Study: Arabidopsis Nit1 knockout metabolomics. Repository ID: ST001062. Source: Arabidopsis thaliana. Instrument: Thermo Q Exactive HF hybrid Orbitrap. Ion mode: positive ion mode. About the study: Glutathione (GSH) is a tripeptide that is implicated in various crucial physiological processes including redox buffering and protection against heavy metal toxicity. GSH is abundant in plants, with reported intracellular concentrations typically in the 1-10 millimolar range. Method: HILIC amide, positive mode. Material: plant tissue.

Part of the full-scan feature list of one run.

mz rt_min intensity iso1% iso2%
222.020 4.23 5.4e5 - -
214.102 4.23 5.5e5 - -
230.990 4.26 3.4e6 7 8
163.133 4.26 2.3e6 - -
401.121 4.26 2.2e6 19 5
339.084 4.26 1.8e6 17 8
385.147 4.26 1.6e6 21 -
381.095 4.26 9.8e5 18 -
226.084 4.26 9.1e5 - -
122.097 4.26 8.1e5 - -
147.076 4.26 8.0e5 - -
210.110 4.26 6.9e5 - -
395.132 4.26 5.3e5 16 -
561.304 4.26 4.3e5 - -
130.050 4.26 4.0e6 - -
84.045 4.26 1.0e6 - -
257.042 4.26 9.8e5 14 -
106.050 4.26 9.2e5 - -
241.068 4.26 4.8e5 - -
404.192 4.26 4.6e5 - -
380.192 4.27 1.9e6 16 -
236.113 4.27 1.1e6 9 -
207.138 4.27 7.3e5 13 -
301.140 4.27 6.7e5 - -
115.075 4.27 5.3e5 - -
365.121 4.27 4.7e5 15 -
210.061 4.29 2.3e6 8 -
214.101 4.29 6.1e5 - -
88.076 4.30 4.0e6 - -
144.982 4.30 3.5e6 - -
130.050 4.30 4.0e6 - -
318.155 4.30 1.7e6 - -
116.071 4.30 9.4e5 - -
284.062 4.30 7.3e5 - -
191.103 4.30 6.5e5 - -
160.076 4.30 6.0e5 - -
299.090 4.30 5.2e5 17 -
573.271 4.30 4.6e5 32 -
350.094 4.30 4.6e5 - -
782.569 4.31 2.0e6 44 24
